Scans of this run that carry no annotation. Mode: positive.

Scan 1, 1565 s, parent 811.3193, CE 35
strong (>30%): 565.318 679.286 794.275
medium (5-30%): 547.379 617.220 626.607 662.324 776.368 777.380 793.317

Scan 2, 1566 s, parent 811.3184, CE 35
strong (>30%): 565.392 679.160 777.305 793.237 794.218
medium (5-30%): 520.469 547.276 645.374 661.290 776.338

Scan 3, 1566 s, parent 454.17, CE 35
strong (>30%): 227.021 413.167 437.332 445.771
medium (5-30%): 228.089 270.198 356.068 366.415 382.220 435.109

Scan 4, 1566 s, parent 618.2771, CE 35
strong (>30%): 398.910 430.489 545.416 562.992 568.926
medium (5-30%): 450.339 465.032 472.103 539.280 603.102

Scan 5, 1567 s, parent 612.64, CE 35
strong (>30%): 525.353 580.129 600.236
medium (5-30%): 401.687 463.290

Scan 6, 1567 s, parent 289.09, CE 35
strong (>30%): 126.963
medium (5-30%): 170.960 257.228 270.889 273.187 280.151
weak (<5%): 140.903 230.127 243.279 245.006

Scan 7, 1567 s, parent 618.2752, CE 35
strong (>30%): 565.518 572.247
medium (5-30%): 472.161 487.722 554.469 605.961
weak (<5%): 402.489 561.820

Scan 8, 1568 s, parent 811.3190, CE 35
strong (>30%): 565.407 662.502 679.193 776.325 777.293 793.576 794.361
medium (5-30%): 595.303 644.393 661.443

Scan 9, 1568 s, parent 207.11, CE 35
strong (>30%): 144.914 150.999 189.032
medium (5-30%): 88.923 119.035 132.879 160.890 178.846 192.246

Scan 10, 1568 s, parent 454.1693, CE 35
strong (>30%): 227.200 228.027 288.980 359.652 436.418
medium (5-30%): 418.304 437.149 439.656 442.232 443.407

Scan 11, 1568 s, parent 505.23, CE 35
strong (>30%): 279.147 455.313
medium (5-30%): 217.992 311.186 333.038 438.199 443.223 495.576
weak (<5%): 262.880 486.276

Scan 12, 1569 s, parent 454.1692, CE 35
strong (>30%): 165.891 227.190 406.077 408.000 422.836 436.256 443.332
medium (5-30%): 278.093 289.199 355.911

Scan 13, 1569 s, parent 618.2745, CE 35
strong (>30%): 356.974 385.450 453.136 556.356 558.533 608.968
medium (5-30%): 326.379 479.315 554.156 599.813

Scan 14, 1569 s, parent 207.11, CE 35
strong (>30%): 132.987 151.081
medium (5-30%): 101.127 145.040 178.823
weak (<5%): 89.014 128.915 165.870 189.035

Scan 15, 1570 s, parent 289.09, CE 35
strong (>30%): 126.921
medium (5-30%): 230.146 280.231
weak (<5%): 177.032 212.907 214.061 243.117 247.891 253.068 266.052

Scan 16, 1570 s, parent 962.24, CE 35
strong (>30%): 742.560 743.500 782.792 797.386 943.613

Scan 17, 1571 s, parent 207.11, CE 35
strong (>30%): 150.993 178.991 189.075
medium (5-30%): 89.058 122.056 144.905 186.023 193.898

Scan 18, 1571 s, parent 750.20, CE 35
strong (>30%): 357.095 388.206 463.216 473.505 544.365 648.656 685.512 694.616 722.076 729.283

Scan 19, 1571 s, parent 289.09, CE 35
strong (>30%): 126.912
medium (5-30%): 243.178 270.868 280.163
weak (<5%): 186.037 230.172 247.953 266.130 271.775 282.857

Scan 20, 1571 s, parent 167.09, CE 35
strong (>30%): 120.948
medium (5-30%): 120.057 149.903
weak (<5%): 148.904

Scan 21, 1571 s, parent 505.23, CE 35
strong (>30%): 279.199
medium (5-30%): 339.949 467.323 478.055 479.568 480.979 486.423 488.079 496.255
weak (<5%): 414.821

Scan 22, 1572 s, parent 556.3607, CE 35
strong (>30%): 391.151 517.470 543.280
medium (5-30%): 266.218 368.304 374.279 399.083 420.334

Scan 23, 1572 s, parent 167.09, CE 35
strong (>30%): 120.938
medium (5-30%): 120.037 149.912
weak (<5%): 148.903

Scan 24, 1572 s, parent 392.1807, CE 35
strong (>30%): 165.978 167.109 227.086 228.089
medium (5-30%): 119.950 209.865 244.029 326.746 375.306 384.666

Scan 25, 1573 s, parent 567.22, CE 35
strong (>30%): 279.223 531.012 547.336 555.727
medium (5-30%): 338.711 400.861 427.115 440.949 480.850 483.296

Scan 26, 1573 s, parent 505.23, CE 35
strong (>30%): 279.168
medium (5-30%): 448.662 459.552 487.142
weak (<5%): 182.006 294.736 343.287 422.393 467.224 497.000

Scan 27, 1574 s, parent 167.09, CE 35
strong (>30%): 121.052
medium (5-30%): 119.982 149.949
weak (<5%): 148.994

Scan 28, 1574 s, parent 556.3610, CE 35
strong (>30%): 391.157 420.228 496.541 530.318 538.193
medium (5-30%): 276.947 295.150 441.400 454.415 467.166

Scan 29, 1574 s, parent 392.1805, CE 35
strong (>30%): 165.979 167.123 227.070 228.124
medium (5-30%): 296.089 318.979 350.358 363.348 375.040 382.725

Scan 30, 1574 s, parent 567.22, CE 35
strong (>30%): 278.987 498.801 528.965
medium (5-30%): 185.110 371.073 383.659 400.168 401.927 413.405 536.321

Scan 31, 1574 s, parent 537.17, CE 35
strong (>30%): 311.089
medium (5-30%): 338.376 451.940 472.528 494.970 501.354 517.503 518.201 528.443
weak (<5%): 509.708

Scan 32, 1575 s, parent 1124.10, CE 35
strong (>30%): 800.695 901.974 909.469 990.421

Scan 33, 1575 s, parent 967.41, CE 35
strong (>30%): 869.428

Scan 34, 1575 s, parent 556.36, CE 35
strong (>30%): 454.979 473.271 520.107
medium (5-30%): 172.965 222.990 453.353 485.536

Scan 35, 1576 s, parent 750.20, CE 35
strong (>30%): 707.997 722.925 735.054
medium (5-30%): 317.401 387.594

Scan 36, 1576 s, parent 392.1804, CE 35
strong (>30%): 166.033 167.054 227.066 228.158
medium (5-30%): 120.086 366.967 375.118 384.126
weak (<5%): 120.903 379.903

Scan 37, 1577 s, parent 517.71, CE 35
strong (>30%): 291.326 371.201 393.131 406.138 407.375 417.121 442.952 476.816 481.310 508.249

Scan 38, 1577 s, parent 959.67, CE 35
strong (>30%): 701.737 766.089 888.043 941.648 943.673
medium (5-30%): 666.797

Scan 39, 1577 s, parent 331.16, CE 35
strong (>30%): 165.885 242.007 313.204
medium (5-30%): 109.939 253.101 275.031 294.801 312.346 319.752 322.338

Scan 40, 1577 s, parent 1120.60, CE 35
strong (>30%): 989.832

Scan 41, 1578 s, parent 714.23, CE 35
strong (>30%): 549.350 604.588
medium (5-30%): 359.120 548.642 610.099 614.306 639.072 652.203 661.462 683.265

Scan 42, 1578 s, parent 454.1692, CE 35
strong (>30%): 228.951 290.261 355.224 364.292 436.506 446.059
medium (5-30%): 400.148 407.856 418.239 437.288

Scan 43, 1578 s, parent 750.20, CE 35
strong (>30%): 387.721 588.300 617.312 635.536 645.037 690.776 735.969
medium (5-30%): 501.957 607.411 630.136

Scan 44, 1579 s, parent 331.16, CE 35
strong (>30%): 166.058
medium (5-30%): 167.010 241.893 313.198 322.900
weak (<5%): 120.000 213.878 253.183 286.265 303.852

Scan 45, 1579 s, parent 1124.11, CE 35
strong (>30%): 606.827 727.293
medium (5-30%): 719.433 946.552

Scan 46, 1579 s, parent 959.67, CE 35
strong (>30%): 701.368 793.694 830.154 844.904 930.368 932.881 943.572
medium (5-30%): 550.524

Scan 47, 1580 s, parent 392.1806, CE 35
strong (>30%): 165.960 227.051
weak (<5%): 120.088 209.109 374.284

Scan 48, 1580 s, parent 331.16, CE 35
strong (>30%): 166.030
medium (5-30%): 242.123 287.027 313.168 322.156
weak (<5%): 132.110 175.003 227.154 248.270 285.073

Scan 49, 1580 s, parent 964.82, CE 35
strong (>30%): 799.112 826.573 878.027 921.647 938.179
medium (5-30%): 301.355 750.242 932.125 947.363

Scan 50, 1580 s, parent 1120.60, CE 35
strong (>30%): 606.399 877.669 1091.107

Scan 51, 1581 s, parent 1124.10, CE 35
strong (>30%): 630.294 1008.437

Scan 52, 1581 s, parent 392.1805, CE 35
strong (>30%): 165.980 227.071
medium (5-30%): 120.082
weak (<5%): 209.019 279.113

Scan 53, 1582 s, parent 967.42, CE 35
strong (>30%): 762.786 869.319
medium (5-30%): 461.263 682.171 802.077

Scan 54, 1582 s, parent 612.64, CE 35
strong (>30%): 251.729 351.414 457.971 595.224
medium (5-30%): 447.262 476.130 591.341

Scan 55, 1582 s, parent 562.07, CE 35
strong (>30%): 480.997 505.420 520.632 532.792 542.943 543.774
medium (5-30%): 241.089 328.271 332.176 487.506

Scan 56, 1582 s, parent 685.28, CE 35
strong (>30%): 520.309
medium (5-30%): 631.819 636.941
weak (<5%): 342.278 393.249 477.279 560.188 608.769 627.930 646.313

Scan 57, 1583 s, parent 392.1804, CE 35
strong (>30%): 165.991 227.049
medium (5-30%): 120.026
weak (<5%): 209.037

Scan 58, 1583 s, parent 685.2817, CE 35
strong (>30%): 520.157
medium (5-30%): 475.267 676.392
weak (<5%): 468.194 519.078 570.825 587.417 644.290 666.409

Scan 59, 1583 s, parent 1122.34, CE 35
strong (>30%): 890.189 990.228
medium (5-30%): 878.189 879.023 914.851 990.921 1089.808

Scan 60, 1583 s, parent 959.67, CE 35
strong (>30%): 772.380 793.780 839.923 942.007
medium (5-30%): 423.500 536.572 552.979 562.464 607.144 912.915

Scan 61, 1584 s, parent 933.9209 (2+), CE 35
strong (>30%): 1181.703 1773.695 1843.382 1858.205 1863.201
medium (5-30%): 667.442 724.025 768.088 915.637 1182.657

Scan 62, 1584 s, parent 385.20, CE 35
strong (>30%): 220.055 252.085 339.093 367.284
medium (5-30%): 296.169
weak (<5%): 237.059

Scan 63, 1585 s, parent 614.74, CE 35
strong (>30%): 327.003 395.313 428.193 433.902 531.763 581.865 585.133 604.741
medium (5-30%): 478.266 596.497

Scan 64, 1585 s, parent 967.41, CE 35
strong (>30%): 869.564
medium (5-30%): 515.622 802.181

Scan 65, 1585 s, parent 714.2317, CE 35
strong (>30%): 549.078
medium (5-30%): 548.061 551.558
weak (<5%): 339.660 357.968 441.417 470.045 616.382 678.390 697.318

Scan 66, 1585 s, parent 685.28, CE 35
strong (>30%): 520.189
medium (5-30%): 646.949
weak (<5%): 387.336 439.493 444.160 520.866 522.416 570.516 671.371 676.905

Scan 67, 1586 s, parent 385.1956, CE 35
strong (>30%): 220.098 339.088 367.178
medium (5-30%): 181.191 221.037 221.907 270.266 349.062 351.756 369.445

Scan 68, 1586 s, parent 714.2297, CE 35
strong (>30%): 549.112
medium (5-30%): 548.278 668.273 669.334 674.160 681.602
weak (<5%): 267.908 339.082 557.405 678.829

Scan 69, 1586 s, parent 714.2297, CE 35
strong (>30%): 550.050
medium (5-30%): 396.313 451.462 467.051 548.987 579.468 599.987 609.425 674.627 701.073

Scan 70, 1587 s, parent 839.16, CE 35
strong (>30%): 627.097 763.174 820.695
medium (5-30%): 300.093 359.046 492.225 553.654 640.406 717.524 730.331

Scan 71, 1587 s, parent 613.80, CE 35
strong (>30%): 308.344 354.329 371.423 448.256 477.099 543.899 588.062 596.059 603.763
medium (5-30%): 450.383

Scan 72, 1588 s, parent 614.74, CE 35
strong (>30%): 482.717 496.534 568.003 570.370 582.706 583.646 586.716 597.403 598.498
medium (5-30%): 565.125

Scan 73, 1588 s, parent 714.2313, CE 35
strong (>30%): 549.193 550.113
medium (5-30%): 455.782 587.279 600.830 610.447 651.096 683.197 688.179 697.249

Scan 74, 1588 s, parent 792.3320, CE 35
strong (>30%): 513.328 531.305 660.246 775.334
medium (5-30%): 462.053 536.653 615.356 625.202 642.423 746.522

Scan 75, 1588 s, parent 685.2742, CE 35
strong (>30%): 520.370
medium (5-30%): 676.275
weak (<5%): 531.302 552.677 570.601 637.374 647.566 663.565 668.381 672.675

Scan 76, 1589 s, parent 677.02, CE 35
strong (>30%): 425.411 443.389 462.159 466.443 543.093 561.369 643.903 654.565 658.191 665.431

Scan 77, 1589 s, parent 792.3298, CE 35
strong (>30%): 531.224 642.401 660.261 774.330
medium (5-30%): 400.329 418.097 513.079 643.297 721.595 775.248

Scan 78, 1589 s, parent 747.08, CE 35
strong (>30%): 714.615 728.514 735.312
medium (5-30%): 354.234 468.322 582.630 600.534 602.425 655.238 712.506

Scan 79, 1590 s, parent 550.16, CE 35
strong (>30%): 385.189
weak (<5%): 340.118 341.059 369.331 384.232 391.700 434.019 482.793 492.284 521.875

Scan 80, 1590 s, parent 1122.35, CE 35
strong (>30%): 582.165 945.919 957.198 990.295 991.091

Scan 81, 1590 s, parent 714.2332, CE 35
strong (>30%): 548.936 550.335 667.009
medium (5-30%): 315.147 531.266 549.683 632.722 696.456 697.678

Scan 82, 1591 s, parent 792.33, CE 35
strong (>30%): 642.263 660.296
medium (5-30%): 462.284 495.185 513.148 531.377 643.361 728.291 774.341 775.385

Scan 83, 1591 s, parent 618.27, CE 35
strong (>30%): 453.174 467.238 485.059 514.799 547.786 563.567 592.691 593.765 600.984 601.617

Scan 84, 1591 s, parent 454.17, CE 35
strong (>30%): 227.103 286.018 289.029 405.959 412.936 417.044 436.526 444.848
medium (5-30%): 382.379 410.126

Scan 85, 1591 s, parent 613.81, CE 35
strong (>30%): 536.365 568.451 569.796 585.402 602.425 604.911
medium (5-30%): 380.405 392.316 447.779 524.130

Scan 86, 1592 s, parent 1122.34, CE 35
strong (>30%): 594.921 932.970 990.167
medium (5-30%): 878.064

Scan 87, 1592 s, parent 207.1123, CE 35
strong (>30%): 132.895 145.022 151.101
medium (5-30%): 165.835 187.213 189.148

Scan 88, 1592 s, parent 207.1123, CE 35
strong (>30%): 70.992 151.139 184.936
medium (5-30%): 179.025

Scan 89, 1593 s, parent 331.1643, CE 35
strong (>30%): 243.070
medium (5-30%): 166.123 314.074 323.954
weak (<5%): 166.822 215.259 217.061 227.064 261.274 315.079

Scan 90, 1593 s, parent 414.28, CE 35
strong (>30%): 249.015
medium (5-30%): 166.161 298.847 336.161 396.081 407.016
weak (<5%): 213.198 268.973 350.730 405.094

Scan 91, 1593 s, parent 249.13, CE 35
strong (>30%): 149.944
medium (5-30%): 103.937 172.992 201.006 203.104 230.971
weak (<5%): 132.942 154.963 213.027 234.206

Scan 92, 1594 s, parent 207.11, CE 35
strong (>30%): 133.015 144.984 151.048 189.094
medium (5-30%): 88.884 147.075 161.164
weak (<5%): 84.940 136.166 166.150

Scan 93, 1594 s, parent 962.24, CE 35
strong (>30%): 747.140 844.561 869.043 892.768 913.627 939.828 943.756
medium (5-30%): 604.821 724.243 773.497

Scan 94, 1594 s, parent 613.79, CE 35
strong (>30%): 418.029 448.236 499.164 538.403 556.899 561.836 563.103
medium (5-30%): 476.851 483.749 498.126

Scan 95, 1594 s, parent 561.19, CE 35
strong (>30%): 455.942 542.722 543.417 549.851
medium (5-30%): 392.132 396.021 410.107 415.224 523.459 541.887

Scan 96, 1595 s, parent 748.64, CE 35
strong (>30%): 514.598 583.235 632.180 656.370 663.146 690.777 702.564
medium (5-30%): 211.816 651.855
weak (<5%): 635.697

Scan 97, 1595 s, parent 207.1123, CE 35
strong (>30%): 133.080 145.012 151.161
medium (5-30%): 165.001 189.008
weak (<5%): 162.910

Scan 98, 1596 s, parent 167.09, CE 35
strong (>30%): 121.027
medium (5-30%): 119.995 149.910
weak (<5%): 148.822

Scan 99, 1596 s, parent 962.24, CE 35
strong (>30%): 271.321 556.697 742.842 743.476 829.425 839.717 880.066 932.856
medium (5-30%): 447.542 685.124

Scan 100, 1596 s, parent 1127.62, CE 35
strong (>30%): 997.198 1109.912

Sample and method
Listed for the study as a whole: food metagenome, blank sample
Acquired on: LTQ-FT (Thermo Fisher Scientific)
Sample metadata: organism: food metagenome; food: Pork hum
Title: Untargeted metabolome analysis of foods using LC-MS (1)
